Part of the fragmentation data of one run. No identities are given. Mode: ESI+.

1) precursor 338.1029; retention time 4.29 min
(81.0673 3)
(107.0836 2)
(125.0559 3)
(131.0838 3)
(133.0996 3)
(135.1013 3)
(145.1010 2)
(149.0956 3)
(151.1183 5)
(152.0670 3)
(164.0699 6)
(173.0909 3)
(193.0971 2)
(197.0071 4)
(204.0419 3)
(209.0646 2)
(215.0186 8)
(262.1050 3)
(272.1972 3)
(285.0633 2)
(290.2069 9)
(303.2383 2)
(319.2342 4)
(321.2465 7)
(335.1775 38)
(336.1808 100)
(336.2454 2)
(338.1044 9)

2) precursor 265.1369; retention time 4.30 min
(93.0694 27)
(95.0849 26)
(105.0690 35)
(109.0997 18)
(119.0810 19)
(121.0636 23)
(121.0969 21)
(123.0801 21)
(125.0564 17)
(133.0985 16)
(143.0005 18)
(144.9905 19)
(151.1152 28)
(152.1288 35)
(162.0619 18)
(165.1371 32)
(175.0794 24)
(178.9975 27)
(179.1501 19)
(187.0226 17)
(197.0103 38)
(197.0982 17)
(215.0214 29)
(221.1997 33)
(249.1427 60)
(249.2257 38)
(257.0663 22)
(265.1387 100)

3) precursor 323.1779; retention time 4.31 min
(93.0678 7)
(105.0689 8)
(107.0815 6)
(121.0595 8)
(123.0785 7)
(133.0970 6)
(135.0798 7)
(137.0917 6)
(143.0840 8)
(145.0987 8)
(147.1158 5)
(149.0948 9)
(153.0897 5)
(156.0078 5)
(159.1123 6)
(167.0663 5)
(173.0651 6)
(175.1069 6)
(180.1006 9)
(191.1093 7)
(231.0506 6)
(305.1613 9)
(305.2213 8)
(306.2036 8)
(307.2326 9)
(321.1284 39)
(321.1624 81)
(323.1772 100)

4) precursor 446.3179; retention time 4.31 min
(125.0950 3)
(128.0684 16)
(139.0733 6)
(140.1049 2)
(156.0990 5)
(159.1158 2)
(161.1307 8)
(180.0995 1)
(189.1097 2)
(227.1266 4)
(231.0487 2)
(233.0757 10)
(234.0774 4)
(245.1322 2)
(255.2070 4)
(263.0763 1)
(271.2007 5)
(273.2168 10)
(274.2220 3)
(287.0785 2)
(323.1714 3)
(428.3092 100)
(429.3126 33)
(430.3225 15)
(431.3284 4)
(443.2436 2)
(444.2435 3)
(446.3119 2)

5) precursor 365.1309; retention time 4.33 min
(83.0837 2)
(121.0873 1)
(126.0896 7)
(134.0917 2)
(136.1078 2)
(138.0901 6)
(149.0542 2)
(149.0924 2)
(160.1104 4)
(162.0905 2)
(163.0720 2)
(178.1198 10)
(180.0994 100)
(181.1020 9)
(182.1030 2)
(211.1434 1)
(220.1311 5)
(238.1410 7)
(249.1417 1)
(303.2024 2)
(307.1855 1)
(345.2080 1)
(347.1719 1)
(349.1906 4)
(363.1731 9)
(363.2089 10)
(363.2515 1)
(365.1310 10)

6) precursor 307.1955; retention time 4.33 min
(83.0836 6)
(107.0820 3)
(108.0798 3)
(119.0819 3)
(122.0942 83)
(123.0769 2)
(123.0989 6)
(126.0895 10)
(136.1105 4)
(137.0945 2)
(145.1001 3)
(149.0979 2)
(151.1203 4)
(152.1289 3)
(164.1042 15)
(165.0878 3)
(182.1149 100)
(183.1177 8)
(215.0222 2)
(219.1805 3)
(221.1628 3)
(247.1780 17)
(289.1576 3)
(289.2233 7)
(290.2123 2)
(291.2397 2)
(305.1331 3)
(305.1672 3)

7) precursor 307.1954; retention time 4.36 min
(83.0836 5)
(105.0669 3)
(107.0466 2)
(109.0881 3)
(110.0954 2)
(119.0840 3)
(122.0944 75)
(123.0762 2)
(123.0980 6)
(125.0559 2)
(126.0895 7)
(136.1095 4)
(137.0965 2)
(147.0779 2)
(149.0943 3)
(151.0736 2)
(151.1214 3)
(164.1044 14)
(165.0884 3)
(180.1004 3)
(182.1152 100)
(183.1194 7)
(217.0733 3)
(219.1820 3)
(247.1774 17)
(289.2243 7)
(290.2099 2)
(305.1727 3)

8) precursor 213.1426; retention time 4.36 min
(77.0381 7)
(84.9569 3)
(91.0527 3)
(95.0481 14)
(105.0323 100)
(105.0669 4)
(106.0340 5)
(107.0846 3)
(109.0495 3)
(110.0568 2)
(149.0131 3)
(149.0571 51)
(150.0609 7)
(153.0207 2)
(155.0370 3)
(157.0150 3)
(159.0286 2)
(166.1196 17)
(167.1190 3)
(170.0772 3)
(171.0290 2)
(173.0114 2)
(189.0410 4)
(193.0370 2)
(199.0592 3)
(200.0901 2)
(203.0550 3)
(207.0488 2)

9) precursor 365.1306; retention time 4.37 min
(105.0311 5)
(111.0779 4)
(123.0771 5)
(126.0877 5)
(131.0823 5)
(138.0892 5)
(149.0567 6)
(165.0863 5)
(178.1205 10)
(180.0997 100)
(181.1035 10)
(209.1112 7)
(211.1419 5)
(233.0731 5)
(238.1416 6)
(243.0928 5)
(245.0682 4)
(247.0815 5)
(249.1408 5)
(251.1215 8)
(259.1286 14)
(308.2169 4)
(349.1904 15)
(349.2484 6)
(362.1950 5)
(363.1732 35)
(363.2072 57)
(365.1305 47)

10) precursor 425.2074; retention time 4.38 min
(123.0391 5)
(125.0941 3)
(126.0916 2)
(136.0745 4)
(143.0672 2)
(159.1167 2)
(189.1116 3)
(199.0922 3)
(207.0966 3)
(209.0749 9)
(213.1408 3)
(227.1244 7)
(231.0497 2)
(245.0615 3)
(245.1343 4)
(263.0784 4)
(265.1009 3)
(273.0979 3)
(273.2169 4)
(291.1060 3)
(300.1795 2)
(301.1871 6)
(351.2059 4)
(410.2973 2)
(422.2203 5)
(423.1932 29)
(423.2251 25)
(425.2076 100)

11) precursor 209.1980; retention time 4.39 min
(77.0370 4)
(84.9581 4)
(91.0501 2)
(93.0691 2)
(95.0489 6)
(105.0321 100)
(105.0684 4)
(106.0347 3)
(107.0853 4)
(109.0752 5)
(119.0832 3)
(133.1005 4)
(139.1222 6)
(149.0567 43)
(149.0944 3)
(151.1216 2)
(152.1041 2)
(152.1289 18)
(153.0206 2)
(153.1319 2)
(156.9711 2)
(165.1360 5)
(166.1448 2)
(174.9826 9)
(184.9668 2)
(189.0384 2)
(197.0101 3)
(209.1978 50)

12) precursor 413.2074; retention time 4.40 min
(105.0316 4)
(107.0838 3)
(121.0986 3)
(125.0935 4)
(127.0724 3)
(131.0833 4)
(147.0784 3)
(147.1140 3)
(149.0939 5)
(153.0876 3)
(180.0995 3)
(197.0100 3)
(209.1119 3)
(211.0894 3)
(215.0220 4)
(217.0702 3)
(227.1234 3)
(233.0717 3)
(245.0661 4)
(263.0749 3)
(285.1176 3)
(291.1139 3)
(410.2177 4)
(410.2551 5)
(411.1584 8)
(411.1928 26)
(411.2333 10)
(413.2073 100)

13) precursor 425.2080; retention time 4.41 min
(105.0326 4)
(123.0393 5)
(136.0737 9)
(151.1095 3)
(161.1313 3)
(180.0986 4)
(197.0074 2)
(209.0736 8)
(215.0199 4)
(227.1235 3)
(231.0516 3)
(245.0655 4)
(249.0631 3)
(263.0755 4)
(265.0974 3)
(273.2200 4)
(300.1759 3)
(301.1858 18)
(302.1944 3)
(349.1903 3)
(351.2090 5)
(405.2175 2)
(410.2977 9)
(422.2191 5)
(422.2515 8)
(423.1903 31)
(423.2277 31)
(425.2071 100)

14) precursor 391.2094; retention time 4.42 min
(83.0837 44)
(97.0995 27)
(107.0822 15)
(111.0782 38)
(121.0629 10)
(125.0933 73)
(126.0971 15)
(129.0889 12)
(139.0743 28)
(153.0890 13)
(157.0831 58)
(171.0989 26)
(175.0938 37)
(189.1087 40)
(197.0092 12)
(203.1251 29)
(213.1089 48)
(214.1076 10)
(217.1398 40)
(223.1419 11)
(227.1259 30)
(231.1190 44)
(245.1357 50)
(355.2040 25)
(373.2150 57)
(374.2196 12)
(389.1859 100)
(389.2396 24)

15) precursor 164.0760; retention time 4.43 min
(77.0378 25)
(78.0412 3)
(79.0510 1)
(84.9569 1)
(95.0468 38)
(96.0519 3)
(105.0012 1)
(105.0330 100)
(106.0366 12)

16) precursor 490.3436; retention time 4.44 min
(107.0833 6)
(135.0781 36)
(136.0806 6)
(147.0766 12)
(149.0931 20)
(161.1291 22)
(162.1330 6)
(180.0992 7)
(215.0175 6)
(251.1198 16)
(251.1561 13)
(255.2068 31)
(261.1055 73)
(262.1089 12)
(273.2167 100)
(274.2202 24)
(383.2906 10)
(384.2901 6)
(387.1992 8)
(395.2873 9)
(412.3130 40)
(413.3170 19)
(443.3085 29)
(444.3095 10)
(472.3336 15)
(473.2341 6)
(487.2306 8)
(488.2815 6)

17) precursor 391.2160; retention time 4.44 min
(83.0841 13)
(93.0700 12)
(95.0490 9)
(97.0993 18)
(105.0328 11)
(125.0943 45)
(135.0791 10)
(137.0566 13)
(149.0942 15)
(151.0695 9)
(157.0872 12)
(171.0987 15)
(175.0929 11)
(189.1091 19)
(203.1270 9)
(213.1098 11)
(215.0190 22)
(217.1419 11)
(223.1423 10)
(227.1246 16)
(231.1215 9)
(245.1341 23)
(277.1358 10)
(373.1910 28)
(375.2033 11)
(375.2545 9)
(389.1871 100)
(389.2365 16)

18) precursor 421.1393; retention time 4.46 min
(105.0313 1)
(107.0835 1)
(121.0990 1)
(123.0781 1)
(149.0579 1)
(155.1025 1)
(157.0792 1)
(175.1082 1)
(180.0962 1)
(197.0085 1)
(215.0172 1)
(229.0635 1)
(229.1389 1)
(233.0717 1)
(261.1053 1)
(299.1052 1)
(300.1740 1)
(301.1781 1)
(333.0872 1)
(335.1798 2)
(401.1913 1)
(401.2284 1)
(403.2021 1)
(403.2339 1)
(406.2671 1)
(418.2238 1)
(419.2325 18)
(421.1395 100)

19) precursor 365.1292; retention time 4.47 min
(105.0308 20)
(123.0796 12)
(160.9870 10)
(178.9977 19)
(197.0081 27)
(215.0196 63)
(243.0892 11)
(245.0651 14)
(247.0851 13)
(251.0898 12)
(251.1220 11)
(257.1045 10)
(259.1143 13)
(261.0977 12)
(265.1397 11)
(285.0945 13)
(287.1118 15)
(289.1367 14)
(295.0782 15)
(305.1648 10)
(307.1828 16)
(313.0943 12)
(347.2172 11)
(349.1906 33)
(363.1742 81)
(363.2061 100)
(363.2687 10)
(365.1296 95)

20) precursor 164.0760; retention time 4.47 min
(77.0370 24)
(79.0537 1)
(84.9578 4)
(95.0471 31)
(96.0509 2)
(105.0328 100)
(106.0378 10)
(107.0703 4)

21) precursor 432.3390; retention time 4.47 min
(84.0792 2)
(112.0733 15)
(124.1093 2)
(125.0948 1)
(131.0839 1)
(133.0979 1)
(140.1059 2)
(145.1009 1)
(147.1149 2)
(149.0941 1)
(153.0894 1)
(159.1138 1)
(161.1294 6)
(163.0739 2)
(180.0972 2)
(215.0189 2)
(255.2073 4)
(261.1041 2)
(273.2185 8)
(274.2249 1)
(414.3299 100)
(415.2430 1)
(415.3314 29)
(416.3340 4)
(429.2708 1)
(430.2531 1)
(430.3294 2)
(432.3388 4)

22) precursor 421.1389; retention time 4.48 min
(105.0319 5)
(107.0837 1)
(125.0941 1)
(149.0556 1)
(163.0731 1)
(173.1138 1)
(178.9987 1)
(180.0918 1)
(191.0548 1)
(197.0100 2)
(215.0179 4)
(229.1418 1)
(258.0979 4)
(260.9991 2)
(261.1029 2)
(287.1166 1)
(295.0802 1)
(299.1043 1)
(303.1507 1)
(305.0955 1)
(313.0913 2)
(333.0888 1)
(335.1794 1)
(401.2293 1)
(405.2144 1)
(418.2116 1)
(419.2318 20)
(421.1390 100)

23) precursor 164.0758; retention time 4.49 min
(77.0370 19)
(95.0473 25)
(96.0522 2)
(105.0326 100)
(106.0362 10)

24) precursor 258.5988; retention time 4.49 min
(77.0371 4)
(95.0468 7)
(105.0315 94)
(106.0350 9)
(112.9891 4)
(115.0052 3)
(116.9991 2)
(130.9990 3)
(133.0147 4)
(149.0096 3)
(151.0250 5)
(160.9884 19)
(161.9922 3)
(163.0725 29)
(164.0748 3)
(178.9987 41)
(180.0029 3)
(191.0557 4)
(193.0151 4)
(197.0088 67)
(198.0123 6)
(209.0658 4)
(211.0240 8)
(215.0190 100)
(216.0223 8)
(219.0113 2)
(229.0344 4)
(233.0288 6)

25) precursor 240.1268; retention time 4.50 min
(77.0376 3)
(95.0469 5)
(105.0315 100)
(106.0347 11)
(163.0726 24)
(164.0762 4)

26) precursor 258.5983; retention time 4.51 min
(77.0374 4)
(95.0470 6)
(105.0314 100)
(106.0346 11)
(112.9885 4)
(115.0037 3)
(116.9987 3)
(130.9987 3)
(133.0145 4)
(149.0087 2)
(151.0258 4)
(160.9884 20)
(163.0723 32)
(164.0758 4)
(178.9984 41)
(180.0024 5)
(183.0303 2)
(191.0560 4)
(193.0138 4)
(197.0086 68)
(198.0119 7)
(209.0654 4)
(211.0238 7)
(215.0188 99)
(216.0220 8)
(217.0207 2)
(229.0336 5)
(233.0293 6)

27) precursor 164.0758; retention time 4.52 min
(77.0373 20)
(78.0405 2)
(95.0471 28)
(96.0497 2)
(105.0327 100)
(106.0357 11)

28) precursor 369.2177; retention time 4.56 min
(105.0308 31)
(106.0346 6)
(107.0836 5)
(109.0990 7)
(133.0981 6)
(135.0776 5)
(137.0938 6)
(163.0726 7)
(178.9974 8)
(197.0096 24)
(199.0414 6)
(215.0182 41)
(221.0615 6)
(229.0281 7)
(239.0717 15)
(250.1104 23)
(251.1241 6)
(258.0958 15)
(279.1030 11)
(295.0834 9)
(297.1135 6)
(304.1830 7)
(307.0964 6)
(313.0913 9)
(322.1948 10)
(349.1924 10)
(367.2023 100)
(369.2164 33)

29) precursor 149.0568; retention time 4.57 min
(77.0362 23)
(95.0474 29)
(105.0326 100)
(106.0384 5)
(149.0545 10)

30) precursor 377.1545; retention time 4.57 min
(105.0313 27)
(145.0674 4)
(149.0569 4)
(157.0494 3)
(160.9883 10)
(163.0726 3)
(166.0538 2)
(173.0452 3)
(178.9980 21)
(191.0550 11)
(197.0088 37)
(197.0798 21)
(198.0123 3)
(206.0842 9)
(209.0646 11)
(215.0187 59)
(216.0212 5)
(233.0282 3)
(237.0382 3)
(255.0502 4)
(258.0966 100)
(259.0993 5)
(277.0708 7)
(295.0798 42)
(296.0822 5)
(313.0890 22)
(314.0912 4)
(375.1712 3)

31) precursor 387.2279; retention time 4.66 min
(83.0840 24)
(95.0839 14)
(97.0984 32)
(107.0832 33)
(109.0988 16)
(125.0937 64)
(133.0980 17)
(149.1289 15)
(153.0886 20)
(171.0991 28)
(189.1076 27)
(222.0981 15)
(227.0546 31)
(227.1239 17)
(229.0690 13)
(231.0940 15)
(235.0786 17)
(245.0649 100)
(247.0798 22)
(263.0746 79)
(264.0811 15)
(269.0974 17)
(287.1092 25)
(301.0906 31)
(319.0973 15)
(351.1775 32)
(369.1880 36)
(385.2079 16)

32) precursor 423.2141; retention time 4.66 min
(83.0840 11)
(97.0992 36)
(105.0307 14)
(107.0827 18)
(125.0942 62)
(153.0891 12)
(171.0988 38)
(189.1086 46)
(197.0080 15)
(215.0205 20)
(217.1394 41)
(227.1237 53)
(245.0659 15)
(245.1075 14)
(245.1342 60)
(258.0985 20)
(261.1042 13)
(263.0774 14)
(269.1010 12)
(287.1111 21)
(295.0794 11)
(313.0891 17)
(369.1872 14)
(387.2293 69)
(388.2333 17)
(420.2351 48)
(421.2124 84)
(421.2458 100)

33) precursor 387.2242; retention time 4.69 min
(81.0687 10)
(83.0827 10)
(97.0993 33)
(107.0830 17)
(111.0767 10)
(119.0817 10)
(125.0934 56)
(133.1003 11)
(135.0765 14)
(149.0576 14)
(153.0874 11)
(180.1002 10)
(189.1072 24)
(215.0207 11)
(217.1388 11)
(227.0551 26)
(229.0718 13)
(235.0826 13)
(245.0644 100)
(247.0805 20)
(263.0766 94)
(269.1016 12)
(287.1134 15)
(301.0900 45)
(319.0998 15)
(351.1751 23)
(369.1881 23)
(385.2396 13)

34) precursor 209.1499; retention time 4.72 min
(77.0375 7)
(84.9580 3)
(91.0520 2)
(93.0675 4)
(95.0482 13)
(105.0317 100)
(105.0667 2)
(106.0362 2)
(107.0853 3)
(109.0624 3)
(111.0769 2)
(117.0670 3)
(120.9516 2)
(123.0781 2)
(128.0594 2)
(133.0978 5)
(137.0273 2)
(149.0571 48)
(150.0571 2)
(151.1127 2)
(156.9715 5)
(174.9812 7)
(176.9804 2)
(179.0298 2)
(184.9676 2)
(193.0358 2)
(193.0699 2)
(197.0032 2)

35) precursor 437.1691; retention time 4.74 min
(131.0821 1)
(133.0979 2)
(175.1087 6)
(235.1286 12)
(236.1315 3)
(243.0801 1)
(315.2004 5)
(317.1298 4)
(347.1017 1)
(377.1500 11)
(378.1544 2)
(417.2547 2)
(435.1541 100)
(435.2279 9)
(435.2629 18)
(437.1661 6)

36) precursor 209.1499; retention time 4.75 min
(77.0385 6)
(84.9586 2)
(95.0470 9)
(95.0844 3)
(105.0315 100)
(105.0671 3)
(107.0829 5)
(108.0673 2)
(109.0639 3)
(115.0504 2)
(119.0572 2)
(123.0768 5)
(131.0817 3)
(133.0974 3)
(135.1160 3)
(138.9633 3)
(149.0567 50)
(156.9710 7)
(166.0647 3)
(167.0570 3)
(169.0727 26)
(171.0312 2)
(174.9826 8)
(176.9850 2)
(184.9656 4)
(185.0664 3)
(193.0730 20)
(207.0536 2)

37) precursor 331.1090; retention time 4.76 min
(93.0683 5)
(95.0476 7)
(95.0840 5)
(97.0639 5)
(105.0310 34)
(105.0691 8)
(107.0861 5)
(121.0979 9)
(123.0790 8)
(125.0938 6)
(133.0989 5)
(141.0857 8)
(149.0567 94)
(150.0625 9)
(165.1350 13)
(177.0864 12)
(197.0099 6)
(212.1612 6)
(215.0196 8)
(231.0841 6)
(243.0863 5)
(245.0647 11)
(247.0801 6)
(261.1012 6)
(263.0694 8)
(287.1085 6)
(329.1373 5)
(331.1089 100)

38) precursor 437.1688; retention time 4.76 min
(125.0937 2)
(126.0965 1)
(131.0831 1)
(133.0984 1)
(171.0971 1)
(175.1084 7)
(176.1115 1)
(189.1086 1)
(190.1116 1)
(227.1244 2)
(228.1279 2)
(235.1291 11)
(236.1322 2)
(245.1329 2)
(246.1392 2)
(317.1306 4)
(347.1024 1)
(377.1488 9)
(378.1536 2)
(417.2516 1)
(435.1536 100)
(435.2281 8)
(435.2626 9)
(437.1659 7)

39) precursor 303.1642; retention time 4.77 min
(105.0320 3)
(120.0780 4)
(123.0406 5)
(124.0731 7)
(148.0713 5)
(166.0829 11)
(174.0869 3)
(180.0962 4)
(198.1259 3)
(199.0808 3)
(213.0990 4)
(214.1068 5)
(215.1128 16)
(215.1514 6)
(216.1203 3)
(226.1196 6)
(227.1150 4)
(228.1200 8)
(229.1278 8)
(230.1377 14)
(231.1444 5)
(237.0968 3)
(243.1448 100)
(244.1482 15)
(257.1567 3)
(274.1259 5)
(288.1405 3)
(303.1651 26)

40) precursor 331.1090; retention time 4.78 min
(81.0689 7)
(93.0691 6)
(95.0834 9)
(97.0613 5)
(105.0319 33)
(106.0362 4)
(109.0981 8)
(119.0840 5)
(121.1003 5)
(123.0770 5)
(125.0939 4)
(137.0935 4)
(141.0874 4)
(149.0569 63)
(150.0608 8)
(160.0765 4)
(165.1374 10)
(177.0840 17)
(178.0845 7)
(178.9973 4)
(212.1621 8)
(215.0201 9)
(227.0573 5)
(245.0657 10)
(247.0817 5)
(263.0764 6)
(329.2172 4)
(331.1082 100)

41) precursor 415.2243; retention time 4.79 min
(79.0528 7)
(81.0699 9)
(83.0830 12)
(95.0841 6)
(97.0986 55)
(107.0839 26)
(123.0786 6)
(125.0935 100)
(126.0976 12)
(133.0988 6)
(135.0794 14)
(149.0569 20)
(153.0888 9)
(171.0987 29)
(189.1094 46)
(227.1238 26)
(230.1167 7)
(245.0650 8)
(259.0844 6)
(261.1050 36)
(262.1048 6)
(263.0728 8)
(397.2142 8)
(412.3091 19)
(413.1897 8)
(413.2285 10)
(413.3123 7)
(415.2242 31)

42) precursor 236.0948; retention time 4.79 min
(79.0541 6)
(95.0477 11)
(105.0309 100)
(112.9881 6)
(130.9992 13)
(141.0217 6)
(149.0087 13)
(153.0192 21)
(163.0725 14)
(167.0213 8)
(171.0292 36)
(175.0248 6)
(178.9983 11)
(183.0290 11)
(189.0401 67)
(191.0357 7)
(193.0342 10)
(197.0080 14)
(197.0452 9)
(199.0604 12)
(201.0394 19)
(207.0492 19)
(209.0457 35)
(215.0180 17)
(215.0549 9)
(217.0697 8)
(227.0547 81)
(228.0604 7)

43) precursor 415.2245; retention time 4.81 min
(81.0685 6)
(83.0835 19)
(97.0992 56)
(107.0828 16)
(109.1003 7)
(123.0782 7)
(125.0935 100)
(126.0963 15)
(133.0991 7)
(135.0783 14)
(143.1026 7)
(155.1035 8)
(171.0973 29)
(175.1084 7)
(189.1091 38)
(227.1239 37)
(242.1185 7)
(245.0668 11)
(261.1032 35)
(263.0764 14)
(274.1768 8)
(301.0899 8)
(319.1010 6)
(412.2646 6)
(412.3138 8)
(413.2404 6)
(413.2692 7)
(415.2210 44)

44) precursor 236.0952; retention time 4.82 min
(79.0540 8)
(95.0465 7)
(105.0314 81)
(112.9890 7)
(125.0938 8)
(130.9994 10)
(149.0094 13)
(153.0211 23)
(163.0732 19)
(167.0210 8)
(171.0291 40)
(173.0450 6)
(178.9990 7)
(183.0280 11)
(189.0404 71)
(190.0438 6)
(193.0350 13)
(197.0078 11)
(197.0446 7)
(199.0594 7)
(201.0395 20)
(207.0499 17)
(209.0446 31)
(215.0184 22)
(215.0546 8)
(219.0515 6)
(227.0550 100)
(228.0571 8)

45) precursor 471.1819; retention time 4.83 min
(125.0935 5)
(178.0831 6)
(180.0987 7)
(189.1097 3)
(209.0457 4)
(227.0546 27)
(227.1251 7)
(233.0741 13)
(241.0724 5)
(245.0651 75)
(245.1334 7)
(246.0680 10)
(259.0840 9)
(261.1056 46)
(262.1085 8)
(263.0759 99)
(264.0787 11)
(281.0856 6)
(283.0812 16)
(284.0822 3)
(301.0903 83)
(302.0941 15)
(319.1003 38)
(320.1044 5)
(415.1582 3)
(453.1672 4)
(469.2640 4)
(471.1808 100)

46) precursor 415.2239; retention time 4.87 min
(79.0526 6)
(81.0691 8)
(83.0832 19)
(97.0990 54)
(98.1020 8)
(107.0831 23)
(125.0929 100)
(126.0961 9)
(133.0981 5)
(135.0782 11)
(143.1033 7)
(153.0877 14)
(171.0993 27)
(189.1082 42)
(190.1109 5)
(227.1239 50)
(228.1270 7)
(245.0650 8)
(245.1321 5)
(261.1034 10)
(263.0727 7)
(301.0942 6)
(371.2318 5)
(397.2125 5)
(412.2766 5)
(413.1956 7)
(413.2342 6)
(415.2228 39)

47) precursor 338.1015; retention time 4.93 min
(94.0640 24)
(95.0736 37)
(97.0982 16)
(105.0308 18)
(105.0678 21)
(107.0840 15)
(108.0773 19)
(123.1149 13)
(133.1003 30)
(134.0940 17)
(135.0837 13)
(137.0939 14)
(148.0732 16)
(150.1254 100)
(151.1076 16)
(153.0893 14)
(175.1066 14)
(197.0111 24)
(215.0183 29)
(229.0681 18)
(245.0654 23)
(247.0799 35)
(318.2339 37)
(322.2300 18)
(335.1745 20)
(336.1761 49)
(336.2491 31)
(338.0996 56)

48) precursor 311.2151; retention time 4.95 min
(91.0511 10)
(93.0682 17)
(95.0852 9)
(105.0320 36)
(107.0841 12)
(119.0828 13)
(123.0777 11)
(125.0587 10)
(125.0942 9)
(131.0834 10)
(140.1039 16)
(145.0989 10)
(149.0573 53)
(151.1190 14)
(158.1140 11)
(203.0571 9)
(215.0179 10)
(217.0708 26)
(235.0815 74)
(247.2115 9)
(263.2068 25)
(263.2417 24)
(265.2231 20)
(291.2381 74)
(292.2406 16)
(293.2510 14)
(309.1994 25)
(309.2494 100)

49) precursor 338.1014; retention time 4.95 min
(94.0616 13)
(95.0713 24)
(105.0319 18)
(107.0832 13)
(109.0975 21)
(119.0840 13)
(121.0938 15)
(123.1157 10)
(133.0988 27)
(135.1131 11)
(148.1111 16)
(149.0573 23)
(150.1257 100)
(163.0755 11)
(168.1372 14)
(197.0099 13)
(215.0201 27)
(217.0740 12)
(235.1272 10)
(245.0679 11)
(247.0804 14)
(318.2330 22)
(319.2326 11)
(322.2312 14)
(335.1750 17)
(336.1792 45)
(336.2486 25)
(338.1013 52)

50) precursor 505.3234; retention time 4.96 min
(121.0988 1)
(125.0943 2)
(163.1088 2)
(181.1177 2)
(189.1086 2)
(191.1037 2)
(202.0802 2)
(227.1239 5)
(233.0732 5)
(234.0766 1)
(245.1335 3)
(247.0819 1)
(261.1045 8)
(262.1067 1)
(263.0760 1)
(265.1370 3)
(265.1726 1)
(267.1508 9)
(268.1564 1)
(283.1493 2)
(293.1672 2)
(351.1748 2)
(443.1858 1)
(453.2406 1)
(471.2530 3)
(502.2785 3)
(503.2882 14)
(505.3236 100)

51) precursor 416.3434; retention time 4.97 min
(107.0833 2)
(109.0988 1)
(114.0890 3)
(121.0985 1)
(124.1106 1)
(126.1260 2)
(133.0986 1)
(135.1138 1)
(145.0981 1)
(147.1135 4)
(159.1140 2)
(161.1298 21)
(162.1325 3)
(163.1086 1)
(173.1284 2)
(229.0707 1)
(233.0724 2)
(247.0784 2)
(255.2056 13)
(256.2095 2)
(273.2158 20)
(274.2191 4)
(369.1874 1)
(387.1987 2)
(398.3349 16)
(399.3364 5)
(414.3262 1)
(416.3438 100)

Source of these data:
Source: Homo sapiens
Instrument: impact
Study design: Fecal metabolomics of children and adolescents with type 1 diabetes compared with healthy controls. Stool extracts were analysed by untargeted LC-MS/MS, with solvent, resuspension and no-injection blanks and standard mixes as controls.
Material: feces
Clinical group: healthy
Method: C18 reverse phase, positive ESI, Bruker Maxis Impact
Extract: methanol-water (1:1)
Data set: SEED Grants - - Fecal
